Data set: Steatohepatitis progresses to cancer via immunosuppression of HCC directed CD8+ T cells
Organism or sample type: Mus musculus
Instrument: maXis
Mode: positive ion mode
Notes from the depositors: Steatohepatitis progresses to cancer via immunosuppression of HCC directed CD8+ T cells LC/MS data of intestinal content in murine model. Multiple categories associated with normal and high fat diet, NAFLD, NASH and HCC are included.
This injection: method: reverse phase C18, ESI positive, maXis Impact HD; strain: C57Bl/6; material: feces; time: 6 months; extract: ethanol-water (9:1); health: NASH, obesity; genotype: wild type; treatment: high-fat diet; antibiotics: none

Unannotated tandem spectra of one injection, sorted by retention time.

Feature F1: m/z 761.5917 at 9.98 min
Strong [20-100%]: 405.296,379.280,184.072
Weak [0-20%]: 406.302,380.286,761.591

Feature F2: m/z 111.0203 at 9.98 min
Strong [20-100%]: 88.004
Weak [0-20%]: 96.013,91.017,87.007,109.019,97.010,79.019,101.006,89.002,88.025

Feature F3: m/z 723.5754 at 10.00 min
Strong [20-100%]: 379.280,367.281,380.282
Weak [0-20%]: 377.263,368.283

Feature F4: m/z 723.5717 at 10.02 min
Strong [20-100%]: 379.280,367.278
Weak [0-20%]: 380.284,365.265,377.263,184.070,368.282,723.577,720.508,339.215

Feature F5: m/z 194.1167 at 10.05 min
Strong [20-100%]: 194.115,135.045
Weak [0-20%]: 171.942,127.961,129.933,162.036,183.104,133.925,130.965

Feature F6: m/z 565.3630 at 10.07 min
Strong [20-100%]: 565.367
Weak [0-20%]: 563.439,563.270,462.267,463.300,143.077,337.199,372.909,299.957,173.141

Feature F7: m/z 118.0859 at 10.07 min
Strong [20-100%]: 118.087
Weak [0-20%]: 104.939

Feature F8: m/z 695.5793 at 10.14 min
Strong [20-100%]: 339.286,379.281,340.289
Weak [0-20%]: 380.287,377.267,367.284

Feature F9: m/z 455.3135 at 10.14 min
Strong [20-100%]: 455.314
Weak [0-20%]: 140.069,327.288,155.010,132.954,139.078,248.072,252.079,339.291,436.293

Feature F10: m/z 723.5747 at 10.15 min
Strong [20-100%]: 405.298,393.298,367.282,379.286,339.287,353.244,394.296,340.291,380.279
Weak [0-20%]: 368.291

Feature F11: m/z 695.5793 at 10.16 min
Strong [20-100%]: 339.286,379.281,340.287
Weak [0-20%]: 380.285,377.264,341.292,376.314,369.210

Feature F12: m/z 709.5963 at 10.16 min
Strong [20-100%]: 339.285,393.297
Weak [0-20%]: 340.289,394.300,379.283

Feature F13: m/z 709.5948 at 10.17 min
Strong [20-100%]: 339.286,393.297,340.288
Weak [0-20%]: 394.302,337.268

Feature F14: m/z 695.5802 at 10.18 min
Strong [20-100%]: 339.285,379.278,380.285
Weak [0-20%]: 340.296,376.318,377.260,379.238,337.269,383.260,383.309

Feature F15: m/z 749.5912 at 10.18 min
Strong [20-100%]: 379.282,393.297,377.270,380.284
Weak [0-20%]: 184.072,394.301,376.319,383.253,746.592,375.222

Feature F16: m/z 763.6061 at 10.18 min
Strong [20-100%]: 393.296,184.072,394.299
Weak [0-20%]: 760.576,761.584,405.293

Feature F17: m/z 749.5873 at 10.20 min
Strong [20-100%]: 379.280,393.297,184.070
Weak [0-20%]: 394.296,380.283,377.264,747.485,381.293,383.255,437.283

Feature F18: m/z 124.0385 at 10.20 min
Strong [20-100%]: 124.038
Weak [0-20%]: 115.965

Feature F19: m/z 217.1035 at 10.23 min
Strong [20-100%]: 217.103
Weak [0-20%]: 151.941,133.931,135.926,186.121,171.953,180.128,176.947,112.966,190.091

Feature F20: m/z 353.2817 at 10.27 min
Strong [20-100%]: 353.278,351.286
Weak [0-20%]: 351.225,163.012,331.181,263.233,313.164,151.150,328.354,152.054

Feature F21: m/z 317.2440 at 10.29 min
Strong [20-100%]: 317.244
Weak [0-20%]: 279.227,78.037,300.292,198.949,151.092,117.066,146.059,255.192,186.982

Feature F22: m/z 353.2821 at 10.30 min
Strong [20-100%]: 351.285,351.248
Weak [0-20%]: 331.217,351.183,331.310,313.201,331.170,174.995,313.169,350.354

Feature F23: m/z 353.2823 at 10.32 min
Strong [20-100%]: 351.287,353.279
Weak [0-20%]: 351.225

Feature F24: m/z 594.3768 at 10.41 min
Strong [20-100%]: 409.367,594.372,489.336,155.009,576.371,159.100,410.383,423.362,592.460,577.367

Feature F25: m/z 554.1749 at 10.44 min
Strong [20-100%]: 371.100,299.060,223.063,225.041,355.067,285.010,372.104,266.998
Weak [0-20%]: 281.049,207.032

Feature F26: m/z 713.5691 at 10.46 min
Strong [20-100%]: 381.297,355.259,382.301
Weak [0-20%]: 356.263

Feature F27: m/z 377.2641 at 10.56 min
Strong [20-100%]: 377.259,357.191,375.246,203.017,267.090,184.982
Weak [0-20%]: 319.122,241.075,227.203,191.030

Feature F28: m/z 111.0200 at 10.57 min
Strong [20-100%]: 97.010,88.005,109.020,106.016,98.009,78.999,87.004
Weak [0-20%]: 111.019,100.016,79.017

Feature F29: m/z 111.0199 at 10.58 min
Strong [20-100%]: 88.005,100.016,109.015,83.999,79.000,97.012,98.003,88.023,88.043,89.003

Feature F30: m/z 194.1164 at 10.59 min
Strong [20-100%]: 194.115,135.043
Weak [0-20%]: 186.203,150.966,133.088,89.061,153.935,154.974,152.940,149.956

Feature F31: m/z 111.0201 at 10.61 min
Strong [20-100%]: 97.009,79.000,100.017,88.002,99.014
Weak [0-20%]: 111.022,87.006

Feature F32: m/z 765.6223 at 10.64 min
Strong [20-100%]: 407.312,381.296,408.315
Weak [0-20%]: 382.300,409.319

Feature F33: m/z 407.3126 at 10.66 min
Strong [20-100%]: 407.313
Weak [0-20%]: 381.218,362.349,318.864,85.064,283.107,335.150,325.295,328.182,328.287

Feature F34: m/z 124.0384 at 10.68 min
Strong [20-100%]: 124.039
Weak [0-20%]: 104.951

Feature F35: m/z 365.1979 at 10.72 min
Strong [20-100%]: 365.199,199.003
Weak [0-20%]: 189.006,267.086,185.011,153.022,200.027,184.985,152.999,181.051

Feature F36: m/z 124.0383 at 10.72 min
Strong [20-100%]: 124.039
Weak [0-20%]: 83.061

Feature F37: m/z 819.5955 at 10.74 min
Strong [20-100%]: 421.291,422.299
Weak [0-20%]: 184.073,423.299,144.063,421.208

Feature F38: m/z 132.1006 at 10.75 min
Strong [20-100%]: 86.097,111.020,132.098,112.017,109.021,89.003,78.999,97.009,88.005,120.026

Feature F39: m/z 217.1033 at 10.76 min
Strong [20-100%]: 217.103
Weak [0-20%]: 151.938,153.935,176.953,136.001,133.882,174.942,208.115,91.965,174.957

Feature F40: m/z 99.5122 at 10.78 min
Strong [20-100%]: 88.005,97.010,88.059
Weak [0-20%]: 74.936

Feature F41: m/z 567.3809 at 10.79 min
Strong [20-100%]: 567.380
Weak [0-20%]: 565.369,104.104,564.437,437.319,184.075,551.401,564.375,533.331,531.219

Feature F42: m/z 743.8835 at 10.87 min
Strong [20-100%]: 184.073,264.266,743.873
Weak [0-20%]: 186.072,578.449,185.078,463.065,518.422,125.007,200.968

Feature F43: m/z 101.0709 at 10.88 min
Strong [20-100%]: 101.072
Weak [0-20%]: 100.512,100.075,101.509,101.008

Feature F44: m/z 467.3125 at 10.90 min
Strong [20-100%]: 341.301,183.039,465.367,449.309
Weak [0-20%]: 127.016,342.306,98.986,450.304,95.080,311.729

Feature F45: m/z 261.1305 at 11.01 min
Strong [20-100%]: 261.128
Weak [0-20%]: 166.097,177.981,119.073,238.894,192.869,202.995,225.151

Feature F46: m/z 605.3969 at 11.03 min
Strong [20-100%]: 605.390,423.381,467.407,517.334
Weak [0-20%]: 468.411,590.379,436.377,518.334,176.993,603.396

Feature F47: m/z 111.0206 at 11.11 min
Strong [20-100%]: 97.010,100.011,88.005,109.020,106.012,101.008,78.995,98.003
Weak [0-20%]: 99.022,79.029

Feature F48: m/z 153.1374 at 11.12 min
Strong [20-100%]: 153.140
Weak [0-20%]: 135.928,111.023,111.054,97.013

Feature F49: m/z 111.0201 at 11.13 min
Strong [20-100%]: 97.011,100.013,88.002,98.016
Weak [0-20%]: 89.001,79.003,79.998,93.002,101.011,107.017

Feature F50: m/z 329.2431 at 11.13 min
Strong [20-100%]: 329.242
Weak [0-20%]: 305.679,245.891,274.931,120.081,235.910,277.953,107.083,147.105,232.856

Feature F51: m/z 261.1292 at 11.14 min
Strong [20-100%]: 261.131
Weak [0-20%]: 259.113,216.955,202.019,143.974,244.213,80.945,233.902,251.161,234.866

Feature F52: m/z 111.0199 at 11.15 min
Strong [20-100%]: 88.004,97.010,109.016,100.012,98.009,106.015,94.029,94.004
Weak [0-20%]: 93.002

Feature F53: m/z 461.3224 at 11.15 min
Strong [20-100%]: 461.323
Weak [0-20%]: 449.731,355.229,147.997,419.222,139.109,261.944,319.074,459.339,407.166

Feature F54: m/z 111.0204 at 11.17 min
Strong [20-100%]: 97.010,88.005,106.015,100.009
Weak [0-20%]: 98.006,109.012,100.030,89.005,107.011,101.007

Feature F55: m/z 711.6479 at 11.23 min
Strong [20-100%]: 367.318,368.322,443.350,709.509,355.267,184.074,343.189,424.257,384.217
Weak [0-20%]: 359.214

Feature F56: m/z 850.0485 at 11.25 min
Strong [20-100%]: 807.999,850.042,809.006
Weak [0-20%]: 184.074,675.985,847.557,655.977,695.991,693.999,248.913

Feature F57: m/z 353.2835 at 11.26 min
Strong [20-100%]: 353.283
Weak [0-20%]: 351.213,330.887,230.137,113.131,307.254,351.284,216.915,205.077,324.233

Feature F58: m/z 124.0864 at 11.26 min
Strong [20-100%]: 124.086
Weak [0-20%]: 80.050

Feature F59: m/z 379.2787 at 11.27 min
Strong [20-100%]: 379.280,337.305,377.262
Weak [0-20%]: 357.690,376.727,338.314,109.100,360.736,233.969,117.075

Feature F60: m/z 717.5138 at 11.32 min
Strong [20-100%]: 184.072,717.524,576.501,715.527
Weak [0-20%]: 549.490,674.488,714.464,307.261,594.516,301.990

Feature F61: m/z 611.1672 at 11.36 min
Strong [20-100%]: 355.070,371.101,285.008,223.067,356.069,372.105,299.063,357.067
Weak [0-20%]: 281.052,609.334

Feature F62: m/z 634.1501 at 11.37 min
Strong [20-100%]: 634.145,357.059,225.061,301.054,374.114,631.435,371.103,224.063,373.099,358.065

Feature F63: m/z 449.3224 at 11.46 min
Strong [20-100%]: 449.324,447.283,187.035
Weak [0-20%]: 447.384,429.369,188.038,205.054,201.063,173.136,109.100

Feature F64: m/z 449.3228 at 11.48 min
Strong [20-100%]: 449.321,447.282
Weak [0-20%]: 417.305,132.990,177.988,192.085,308.346,191.146,205.046,404.832

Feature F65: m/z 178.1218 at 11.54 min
Strong [20-100%]: 178.125
Weak [0-20%]: 135.928,101.002,119.042,155.933,121.074,137.917,94.897

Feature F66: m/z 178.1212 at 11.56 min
Strong [20-100%]: 178.119,135.927
Weak [0-20%]: 153.938,119.050,94.901,136.086,149.074

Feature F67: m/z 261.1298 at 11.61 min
Strong [20-100%]: 261.130
Weak [0-20%]: 121.033,155.981,184.883,203.873

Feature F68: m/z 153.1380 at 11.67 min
Strong [20-100%]: 153.136
Weak [0-20%]: 111.065,110.069,135.930

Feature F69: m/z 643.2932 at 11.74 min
Strong [20-100%]: 643.291
Weak [0-20%]: 641.477,640.533,641.554,640.509,639.528,581.469,332.254,607.507,199.003

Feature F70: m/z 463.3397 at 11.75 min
Strong [20-100%]: 463.342
Weak [0-20%]: 238.928,448.288,271.056,305.244,163.149,405.210,306.928,246.192,461.350

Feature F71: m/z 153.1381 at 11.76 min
Strong [20-100%]: 153.136
Weak [0-20%]: 147.974,81.937,113.070,125.105,151.126

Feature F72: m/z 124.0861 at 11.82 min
Strong [20-100%]: 124.086
Weak [0-20%]: 78.034

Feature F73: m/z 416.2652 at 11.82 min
Strong [20-100%]: 404.756,395.749,405.756,396.254,396.753,406.758
Weak [0-20%]: 397.265,97.029,405.264,397.235

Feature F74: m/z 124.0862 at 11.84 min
Strong [20-100%]: 124.087
Weak [0-20%]: 80.051

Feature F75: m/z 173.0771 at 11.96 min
Strong [20-100%]: 173.078
Weak [0-20%]: 130.060,169.946,129.101,156.143,133.926

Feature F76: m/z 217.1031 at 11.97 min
Strong [20-100%]: 217.104
Weak [0-20%]: 133.931,147.086,139.991,135.916,192.964,133.075,198.185,215.123,126.963

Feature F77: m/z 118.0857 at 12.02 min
Strong [20-100%]: 118.086
Weak [0-20%]: 116.973,117.956,117.973

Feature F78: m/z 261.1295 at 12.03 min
Strong [20-100%]: 261.127
Weak [0-20%]: 172.063,210.893,164.057,184.113,171.034,165.960,237.897,218.143,259.111

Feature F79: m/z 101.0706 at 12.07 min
Strong [20-100%]: 101.070
Weak [0-20%]: 89.003

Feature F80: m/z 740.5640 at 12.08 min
Strong [20-100%]: 740.567
Weak [0-20%]: 184.073,682.473,737.474,578.517,707.517,723.378,558.484,667.031,431.272

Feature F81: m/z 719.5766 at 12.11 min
Strong [20-100%]: 184.072,556.528,719.575
Weak [0-20%]: 557.535,538.517,282.278,185.076,124.999,539.524,264.265

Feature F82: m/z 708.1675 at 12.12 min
Strong [20-100%]: 708.172,373.100,223.062,358.065,355.071,225.054,357.069,448.118,431.080,374.097

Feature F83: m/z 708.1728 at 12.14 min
Strong [20-100%]: 708.170,571.470,374.101,361.026,223.070,373.098,184.072,225.043
Weak [0-20%]: 448.112,358.070

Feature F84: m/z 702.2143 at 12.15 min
Strong [20-100%]: 371.097,184.073,355.068,223.062,299.061,356.067,445.120,429.089,297.076,285.003

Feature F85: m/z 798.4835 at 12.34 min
Strong [20-100%]: 184.071,738.548,739.546
Weak [0-20%]: 796.538,264.271,796.623,265.272,795.567,480.271,238.247

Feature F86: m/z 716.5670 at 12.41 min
Strong [20-100%]: 184.072,573.486,264.270,698.561,574.491,265.272
Weak [0-20%]: 518.496,714.503,252.265,536.499

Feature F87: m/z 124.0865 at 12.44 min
Strong [20-100%]: 124.086
Weak [0-20%]: 105.045

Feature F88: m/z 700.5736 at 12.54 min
Strong [20-100%]: 184.072,264.269
Weak [0-20%]: 682.561,520.509,124.999,185.075

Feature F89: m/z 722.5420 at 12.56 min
Strong [20-100%]: 184.072,666.484,361.274,542.489,719.571,585.483,362.241
Weak [0-20%]: 720.576,543.490,667.478

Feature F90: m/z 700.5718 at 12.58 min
Strong [20-100%]: 184.072
Weak [0-20%]: 264.268,682.560,520.508,185.075

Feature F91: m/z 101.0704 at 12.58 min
Strong [20-100%]: 101.070
Weak [0-20%]: 83.086

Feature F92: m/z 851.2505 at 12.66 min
Strong [20-100%]: 355.069,371.099,299.058,359.027,445.115,285.009,429.088,356.070,184.071,223.064

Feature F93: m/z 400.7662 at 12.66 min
Strong [20-100%]: 184.072,389.254,390.260,389.758,380.253,371.237
Weak [0-20%]: 391.241,216.065,174.905,198.941

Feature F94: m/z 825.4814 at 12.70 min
Strong [20-100%]: 305.980,184.073,825.486
Weak [0-20%]: 306.978,283.989,303.982,206.053,823.504,246.913,521.525

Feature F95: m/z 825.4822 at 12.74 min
Strong [20-100%]: 184.074,825.477,305.979
Weak [0-20%]: 306.978,284.991,246.905,708.455,303.981,823.507,787.489

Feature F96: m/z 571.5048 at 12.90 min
Strong [20-100%]: 571.498
Weak [0-20%]: 536.516,569.465,208.111,569.553,533.451,98.105,540.112,524.430,568.578

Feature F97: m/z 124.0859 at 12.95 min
Strong [20-100%]: 124.087
Weak [0-20%]: 84.057

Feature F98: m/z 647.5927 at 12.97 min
Strong [20-100%]: 335.293,336.293
Weak [0-20%]: 645.508

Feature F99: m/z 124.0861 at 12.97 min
Strong [20-100%]: 124.086,123.091
Weak [0-20%]: 124.039,123.056,124.014

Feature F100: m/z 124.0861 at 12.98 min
Strong [20-100%]: 124.087,124.038,123.091
Weak [0-20%]: 123.054,123.962

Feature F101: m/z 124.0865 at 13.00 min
Strong [20-100%]: 124.086,123.092
Weak [0-20%]: 123.055,124.038,123.965

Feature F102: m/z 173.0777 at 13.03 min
Strong [20-100%]: 173.076
Weak [0-20%]: 130.065,131.062,135.922

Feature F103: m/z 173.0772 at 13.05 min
Strong [20-100%]: 173.079
Weak [0-20%]: 169.949,133.926

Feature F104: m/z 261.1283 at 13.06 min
Strong [20-100%]: 261.129
Weak [0-20%]: 147.079,126.056,205.119,196.007,210.878,227.194,245.172,245.145,192.876

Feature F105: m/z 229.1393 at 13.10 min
Strong [20-100%]: 229.141
Weak [0-20%]: 189.140,130.085,211.116,181.971,145.955,173.062,188.976,189.225

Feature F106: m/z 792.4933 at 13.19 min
Strong [20-100%]: 792.492,184.073,789.528,788.519,648.499,164.007,651.531
Weak [0-20%]: 167.978,790.530,120.963

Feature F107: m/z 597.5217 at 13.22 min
Strong [20-100%]: 597.517
Weak [0-20%]: 577.543,339.288,595.557,318.225,595.461,111.112,164.152,364.353,175.143

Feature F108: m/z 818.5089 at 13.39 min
Strong [20-100%]: 818.509,167.980,815.540
Weak [0-20%]: 123.122,226.019,164.006,814.522,815.634,775.470,683.540

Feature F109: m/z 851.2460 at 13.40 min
Strong [20-100%]: 355.070,299.058,445.120,371.099,357.064,225.042,223.065,285.004,356.067,359.028

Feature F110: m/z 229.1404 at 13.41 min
Strong [20-100%]: 229.140
Weak [0-20%]: 189.111,118.970,160.086,149.072,148.085,142.988,150.065

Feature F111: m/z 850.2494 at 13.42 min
Strong [20-100%]: 371.099,355.070,445.116,299.059,223.061,285.007,356.069,357.065,850.248,372.100

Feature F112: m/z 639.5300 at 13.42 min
Strong [20-100%]: 639.532
Weak [0-20%]: 637.511,637.475,637.387,637.558,636.496,217.038,319.270,294.252,509.278

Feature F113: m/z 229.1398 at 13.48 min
Strong [20-100%]: 229.141
Weak [0-20%]: 213.149,145.957,188.142,124.856,146.954,186.981,188.979,189.120,163.962

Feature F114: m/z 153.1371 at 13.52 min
Strong [20-100%]: 153.137
Weak [0-20%]: 124.085

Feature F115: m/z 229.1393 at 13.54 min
Strong [20-100%]: 229.139
Weak [0-20%]: 211.124,186.967,163.958,184.885,118.964,115.959,130.084,145.954,164.961

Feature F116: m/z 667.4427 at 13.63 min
Strong [20-100%]: 631.470,632.469,324.202
Weak [0-20%]: 267.130,609.487,308.265,633.488,643.579,80.948,665.505

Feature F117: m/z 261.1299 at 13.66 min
Strong [20-100%]: 261.128
Weak [0-20%]: 175.122,161.087

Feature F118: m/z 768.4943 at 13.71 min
Strong [20-100%]: 768.495,184.073,625.512,766.536
Weak [0-20%]: 167.980,626.522,765.536,185.990,764.510,164.009
